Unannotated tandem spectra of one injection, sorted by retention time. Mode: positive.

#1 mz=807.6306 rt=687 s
	175.0336 ... 9
	283.2543 ... 7
	341.1482 ... 8
	361.0690 ... 7
	410.9899 ... 8
	491.1432 ... 10
	579.7722 ... 8
	804.4849 ... 9
	804.6727 ... 9
	807.6365 ... 100

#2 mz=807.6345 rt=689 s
	153.0195 ... 7
	218.1057 ... 8
	226.9506 ... 7
	231.1453 ... 8
	316.1583 ... 7
	405.2080 ... 8
	587.5419 ... 9
	668.9516 ... 7
	741.3735 ... 8
	807.6321 ... 100

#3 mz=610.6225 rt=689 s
	281.2957 ... 35
	282.2758 ... 100
	283.2854 ... 17
	299.3014 ... 54
	309.3209 ... 18
	310.3081 ... 88
	327.3319 ... 26
	328.3357 ... 18
	565.5634 ... 21
	565.5782 ... 22

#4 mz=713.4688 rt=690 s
	147.0486 ... 7
	185.8927 ... 7
	226.9515 ... 11
	376.2538 ... 6
	433.1893 ... 7
	643.5197 ... 7
	661.3873 ... 8
	693.2712 ... 8
	711.2949 ... 9
	713.4694 ... 100

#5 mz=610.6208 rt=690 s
	281.2914 ... 44
	282.2763 ... 97
	283.2766 ... 28
	299.3042 ... 56
	309.3234 ... 37
	310.3074 ... 100
	311.3123 ... 56
	327.3318 ... 31
	565.5637 ... 18
	566.5473 ... 15

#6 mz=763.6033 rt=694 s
	213.1185 ... 10
	227.1228 ... 12
	307.1850 ... 10
	368.1332 ... 10
	390.8377 ... 11
	484.3362 ... 9
	561.0330 ... 9
	760.5014 ... 12
	760.6150 ... 9
	763.6031 ... 100

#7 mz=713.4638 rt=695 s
	101.0716 ... 5
	103.0525 ... 3
	161.1284 ... 4
	175.1479 ... 3
	225.0869 ... 8
	251.1122 ... 6
	609.4166 ... 3
	643.5176 ... 3
	711.4268 ... 4
	713.4631 ... 100

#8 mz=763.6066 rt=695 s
	176.0668 ... 9
	295.1223 ... 9
	296.0119 ... 10
	308.0076 ... 10
	431.1613 ... 9
	587.5594 ... 11
	661.5277 ... 11
	691.5515 ... 11
	724.9946 ... 12
	763.6044 ... 100

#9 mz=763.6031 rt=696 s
	204.9913 ... 14
	216.9183 ... 13
	277.1785 ... 13
	385.2129 ... 12
	395.9523 ... 12
	494.9888 ... 13
	528.9713 ... 14
	575.3954 ... 12
	595.0118 ... 11
	763.6026 ... 100

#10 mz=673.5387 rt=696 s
	132.9858 ... 13
	167.9908 ... 11
	263.0906 ... 12
	437.9731 ... 11
	453.2839 ... 17
	606.5154 ... 12
	669.8731 ... 20
	671.3955 ... 11
	671.4811 ... 11
	673.5328 ... 100

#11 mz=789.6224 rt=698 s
	117.9635 ... 13
	125.0680 ... 6
	171.0152 ... 8
	294.9395 ... 8
	397.0237 ... 9
	722.6389 ... 15
	785.4731 ... 7
	787.5842 ... 9
	787.7654 ... 8
	789.6166 ... 100

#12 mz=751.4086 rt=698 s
	173.0391 ... 4
	453.2272 ... 5
	709.3818 ... 100
	710.3829 ... 68
	711.3792 ... 80
	712.3860 ... 29
	712.4696 ... 4
	713.3925 ... 6
	713.4660 ... 29
	714.4619 ... 10

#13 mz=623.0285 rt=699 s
	331.9563 ... 11
	336.9508 ... 11
	393.9705 ... 13
	413.9820 ... 9
	455.9711 ... 10
	476.9838 ... 11
	477.9890 ... 21
	540.0093 ... 58
	558.0287 ... 18
	623.0319 ... 100

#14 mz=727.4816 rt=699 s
	289.2034 ... 12
	371.2415 ... 14
	407.9784 ... 9
	565.0904 ... 8
	608.1102 ... 22
	685.4304 ... 43
	686.4520 ... 22
	725.4756 ... 29
	725.5405 ... 8
	727.4793 ... 100

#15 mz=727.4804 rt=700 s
	230.9808 ... 7
	307.1635 ... 7
	424.9580 ... 8
	453.2164 ... 8
	685.4211 ... 23
	724.8385 ... 11
	725.4438 ... 9
	725.4872 ... 16
	725.8430 ... 29
	727.4755 ... 100

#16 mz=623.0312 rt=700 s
	201.9970 ... 15
	291.9324 ... 22
	393.9659 ... 16
	455.9856 ... 29
	475.9877 ... 24
	477.9905 ... 21
	540.0023 ... 100
	558.0150 ... 30
	620.3666 ... 20
	623.0298 ... 68

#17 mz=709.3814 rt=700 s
	158.9651 ... 52
	191.0291 ... 58
	264.0858 ... 72
	377.3247 ... 67
	408.3298 ... 65
	551.3263 ... 49
	605.4133 ... 63
	691.4877 ... 58
	692.4868 ... 100
	707.4931 ... 66

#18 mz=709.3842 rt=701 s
	424.0430 ... 62
	436.1993 ... 100
	467.2353 ... 67
	496.2650 ... 62
	573.5441 ... 58
	580.3904 ... 74
	590.5269 ... 78
	611.0493 ... 77
	691.4818 ... 70
	692.4838 ... 80

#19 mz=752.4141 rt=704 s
	691.4955 ... 22
	692.4838 ... 21
	705.4912 ... 35
	709.3845 ... 94
	710.3876 ... 88
	711.3789 ... 85
	712.3804 ... 61
	713.4675 ... 100
	714.4700 ... 55
	749.2741 ... 24

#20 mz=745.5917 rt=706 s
	117.9601 ... 11
	143.0690 ... 10
	187.0011 ... 10
	190.9032 ... 8
	293.0956 ... 9
	359.9308 ... 10
	587.3266 ... 11
	609.3375 ... 8
	611.0170 ... 9
	745.5951 ... 100

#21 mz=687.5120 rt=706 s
	249.0329 ... 12
	283.1222 ... 11
	344.2598 ... 13
	381.1967 ... 11
	468.9898 ... 14
	617.3418 ... 11
	619.5322 ... 100
	620.5308 ... 54
	621.5382 ... 26
	685.4540 ... 14

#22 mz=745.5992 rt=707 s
	156.9843 ... 9
	166.0842 ... 12
	178.9549 ... 9
	561.3964 ... 8
	577.0276 ... 8
	580.6705 ... 8
	593.4277 ... 8
	660.0673 ... 12
	678.6316 ... 9
	745.6013 ... 100

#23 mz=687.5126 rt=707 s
	317.2435 ... 8
	343.2526 ... 8
	566.3682 ... 11
	619.5230 ... 100
	620.5228 ... 28
	621.5302 ... 8
	646.9981 ... 9
	671.4764 ... 10
	685.4092 ... 17
	685.4556 ... 12

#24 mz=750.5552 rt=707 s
	453.2290 ... 28
	454.2190 ... 18
	579.3690 ... 32
	704.4867 ... 16
	705.5041 ... 38
	706.5155 ... 21
	709.3858 ... 100
	712.3947 ... 28
	713.4034 ... 17
	713.4742 ... 21

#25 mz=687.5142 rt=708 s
	112.1171 ... 9
	193.0029 ... 12
	286.9800 ... 10
	326.3079 ... 9
	337.0980 ... 8
	619.5312 ... 100
	620.5327 ... 31
	622.5433 ... 8
	685.4366 ... 12
	685.5267 ... 12

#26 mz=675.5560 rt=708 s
	140.9711 ... 12
	170.0254 ... 12
	239.2720 ... 11
	416.2422 ... 11
	456.8773 ... 10
	563.4272 ... 25
	588.5433 ... 10
	658.1892 ... 11
	673.0057 ... 12
	675.5542 ... 100

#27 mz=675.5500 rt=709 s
	121.0101 ... 11
	152.0412 ... 17
	421.1658 ... 13
	519.2880 ... 10
	563.4288 ... 35
	573.0033 ... 11
	607.0764 ... 14
	614.4012 ... 13
	673.2944 ... 10
	675.5486 ... 100

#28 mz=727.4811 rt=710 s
	207.9861 ... 1
	289.0437 ... 1
	585.4832 ... 2
	685.4171 ... 2
	685.4590 ... 3
	724.8552 ... 2
	725.4662 ... 3
	725.5076 ... 5
	725.8629 ... 2
	727.4821 ... 100

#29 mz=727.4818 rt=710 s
	137.0917 ... 1
	246.0811 ... 1
	521.9297 ... 1
	674.3674 ... 1
	681.4688 ... 1
	685.4369 ... 1
	724.8646 ... 1
	725.1566 ... 2
	725.4693 ... 5
	727.4786 ... 100

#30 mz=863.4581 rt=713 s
	173.0754 ... 17
	226.9494 ... 13
	620.5253 ... 14
	727.4696 ... 100
	727.5706 ... 28
	728.4872 ... 55
	729.4905 ... 47
	793.4785 ... 14
	795.3611 ... 19
	860.7000 ... 14

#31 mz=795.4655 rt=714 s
	226.9625 ... 13
	279.0728 ... 14
	455.0791 ... 17
	477.0070 ... 13
	499.0430 ... 20
	641.9058 ... 13
	727.4819 ... 100
	728.4803 ... 75
	729.5042 ... 14
	793.4997 ... 28

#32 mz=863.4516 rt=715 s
	158.9651 ... 8
	160.0896 ... 8
	288.0912 ... 7
	635.0831 ... 7
	727.4839 ... 100
	728.4824 ... 50
	729.5055 ... 9
	730.0605 ... 11
	861.2612 ... 7
	861.5656 ... 8

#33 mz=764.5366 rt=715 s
	156.9862 ... 12
	423.1304 ... 14
	453.2179 ... 30
	454.2161 ... 14
	477.0271 ... 17
	579.3357 ... 13
	662.0042 ... 13
	705.4926 ... 32
	706.4957 ... 29
	727.4813 ... 100

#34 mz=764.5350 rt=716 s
	579.3552 ... 29
	580.3617 ... 21
	598.3420 ... 11
	669.4823 ... 15
	705.5278 ... 56
	706.5111 ... 31
	726.4677 ... 17
	727.4808 ... 100
	727.7224 ... 15
	745.5198 ... 13

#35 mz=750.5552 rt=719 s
	327.0732 ... 14
	328.0724 ... 13
	453.1574 ... 12
	453.2190 ... 44
	579.3531 ... 54
	580.3571 ... 45
	705.3603 ... 11
	705.4924 ... 100
	706.4974 ... 63
	707.5095 ... 36

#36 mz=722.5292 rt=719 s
	327.0660 ... 42
	338.9698 ... 27
	358.2225 ... 22
	434.3021 ... 22
	437.0242 ... 25
	487.3342 ... 19
	579.3600 ... 100
	587.5474 ... 20
	705.4987 ... 96
	706.5010 ... 62

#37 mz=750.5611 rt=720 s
	327.0711 ... 8
	453.2198 ... 22
	454.2321 ... 16
	579.3594 ... 30
	580.3621 ... 14
	705.5024 ... 100
	706.5129 ... 38
	707.4995 ... 11
	709.3806 ... 6
	746.8524 ... 9

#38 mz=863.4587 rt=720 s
	322.9699 ... 7
	501.0003 ... 6
	653.9502 ... 7
	727.0696 ... 6
	727.4804 ... 100
	728.4828 ... 50
	729.4949 ... 7
	829.5416 ... 8
	841.2727 ... 6
	860.9510 ... 8

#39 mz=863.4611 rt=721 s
	129.9877 ... 12
	341.1777 ... 11
	724.9847 ... 11
	727.4861 ... 100
	728.4899 ... 94
	729.4470 ... 11
	729.5066 ... 24
	795.3647 ... 11
	860.9064 ... 11
	861.6282 ... 13

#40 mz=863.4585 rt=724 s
	467.9057 ... 6
	669.4887 ... 7
	727.4799 ... 100
	727.5447 ... 6
	728.4836 ... 76
	729.4888 ... 13
	794.6182 ... 7
	797.4138 ... 6
	860.2728 ... 7
	860.6226 ... 6

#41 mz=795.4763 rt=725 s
	129.9819 ... 14
	198.9790 ... 12
	223.1086 ... 10
	653.4344 ... 10
	727.4881 ... 100
	728.4918 ... 89
	729.5029 ... 11
	730.5159 ... 10
	787.6333 ... 10
	793.5054 ... 17

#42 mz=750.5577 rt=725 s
	327.0779 ... 11
	453.2219 ... 28
	496.0888 ... 8
	579.3598 ... 73
	580.3578 ... 19
	594.4034 ... 12
	705.5009 ... 100
	706.5049 ... 56
	707.4966 ... 13
	747.4998 ... 9

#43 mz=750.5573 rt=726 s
	288.1206 ... 6
	328.0728 ... 6
	439.1811 ... 5
	453.2229 ... 21
	579.3530 ... 54
	580.3616 ... 18
	581.3590 ... 5
	705.4990 ... 100
	706.5000 ... 24
	707.5037 ... 15

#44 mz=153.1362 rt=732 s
	95.0825 ... 8
	98.0704 ... 11
	107.0590 ... 6
	109.0756 ... 9
	110.0743 ... 13
	135.0310 ... 11
	137.0788 ... 5
	151.1193 ... 9
	153.1387 ... 100

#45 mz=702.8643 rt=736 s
	140.0684 ... 10
	158.9591 ... 33
	226.9505 ... 100
	292.8912 ... 8
	294.9292 ... 9
	327.0814 ... 11
	362.8452 ... 13
	362.9287 ... 17
	404.9100 ... 8
	563.4937 ... 10

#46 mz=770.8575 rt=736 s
	107.9635 ... 14
	158.9664 ... 30
	226.9495 ... 100
	328.1860 ... 10
	362.9156 ... 52
	430.9104 ... 16
	517.9917 ... 12
	697.9626 ... 10
	727.4716 ... 24
	729.4941 ... 14

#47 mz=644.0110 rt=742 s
	161.9744 ... 16
	236.9003 ... 12
	336.8459 ... 16
	375.0004 ... 12
	410.0289 ... 12
	494.6736 ... 15
	526.8772 ... 13
	546.1321 ... 11
	622.0283 ... 20
	644.0143 ... 100

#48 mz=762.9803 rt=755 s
	540.0079 ... 29
	602.0268 ... 40
	657.9581 ... 18
	677.9738 ... 100
	678.9639 ... 22
	695.9762 ... 49
	705.9988 ... 22
	721.9639 ... 73
	722.9579 ... 24
	739.9622 ... 37

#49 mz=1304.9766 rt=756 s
	683.9033 ... 9
	683.9760 ... 7
	685.9352 ... 9
	701.9608 ... 100
	702.9597 ... 15
	703.9495 ... 38
	711.9597 ... 39
	713.9490 ... 10
	721.9498 ... 6
	1304.9818 ... 36

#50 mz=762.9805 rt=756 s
	540.0007 ... 14
	602.0300 ... 24
	622.0357 ... 16
	677.9624 ... 100
	678.9763 ... 22
	693.9822 ... 10
	695.9725 ... 47
	696.9816 ... 17
	721.9551 ... 70
	739.9665 ... 25

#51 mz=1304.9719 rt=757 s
	622.0201 ... 7
	683.9590 ... 8
	701.9627 ... 100
	702.9700 ... 13
	703.9657 ... 57
	704.9731 ... 8
	711.9650 ... 24
	712.9739 ... 8
	713.9482 ... 10
	1304.9719 ... 22

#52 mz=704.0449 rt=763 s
	140.1428 ... 16
	155.0837 ... 15
	359.3185 ... 14
	472.2547 ... 17
	550.7758 ... 15
	578.8318 ... 15
	602.0449 ... 28
	622.0236 ... 26
	644.0101 ... 100
	645.0169 ... 15

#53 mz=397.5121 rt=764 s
	113.9610 ... 12
	115.9585 ... 100
	133.9680 ... 49
	295.9778 ... 17
	297.9711 ... 21
	298.9805 ... 20
	307.9850 ... 20
	318.9811 ... 13
	338.9912 ... 13
	373.9658 ... 13

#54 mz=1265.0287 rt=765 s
	260.9222 ... 6
	595.6002 ... 7
	622.0240 ... 20
	644.0035 ... 100
	645.0054 ... 17
	705.9659 ... 11
	737.7348 ... 8
	943.3616 ... 8
	955.8884 ... 7
	1064.4996 ... 7

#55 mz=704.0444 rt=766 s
	167.9984 ... 11
	214.9111 ... 11
	321.8587 ... 14
	334.7948 ... 11
	555.8954 ... 12
	602.0214 ... 30
	613.2860 ... 12
	622.0275 ... 11
	622.0637 ... 17
	644.0090 ... 100

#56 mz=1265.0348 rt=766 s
	230.9016 ... 5
	339.0134 ... 5
	344.8564 ... 4
	506.4152 ... 4
	622.0330 ... 12
	644.0128 ... 100
	645.0314 ... 12
	670.5169 ... 4
	739.9755 ... 4
	831.7205 ... 4

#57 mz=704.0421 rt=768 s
	96.0774 ... 10
	274.7773 ... 10
	484.6611 ... 9
	509.2404 ... 15
	557.3488 ... 11
	602.0237 ... 13
	621.6934 ... 9
	622.0464 ... 16
	644.0001 ... 100
	645.0151 ... 24

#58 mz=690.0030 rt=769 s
	457.9911 ... 18
	477.9845 ... 15
	519.9926 ... 29
	540.0103 ... 86
	541.0062 ... 16
	582.0280 ... 24
	602.0237 ... 100
	603.0156 ... 23
	648.9791 ... 39
	675.9399 ... 20

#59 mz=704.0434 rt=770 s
	327.0773 ... 13
	374.0031 ... 12
	532.5049 ... 17
	602.0314 ... 20
	622.0114 ... 28
	622.0492 ... 11
	644.0080 ... 100
	645.0079 ... 31
	645.9861 ... 12
	697.5812 ... 11

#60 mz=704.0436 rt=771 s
	230.8848 ... 10
	256.8982 ... 10
	468.8009 ... 10
	540.0096 ... 11
	560.6235 ... 11
	602.0118 ... 29
	603.0398 ... 15
	622.0314 ... 27
	644.0087 ... 100
	645.0120 ... 26

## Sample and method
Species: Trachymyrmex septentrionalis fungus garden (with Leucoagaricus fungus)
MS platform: maXis
Sample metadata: extract: dichloromethane-methanol 2:1; material: fungus garden; health: healthy; latitude and longitude as deposited: 34.41 N, 78.98 W; setting: North Carolina (colony collection site); method: UPLC C18 reversed phase, maXis Q-TOF, ESI positive
Study: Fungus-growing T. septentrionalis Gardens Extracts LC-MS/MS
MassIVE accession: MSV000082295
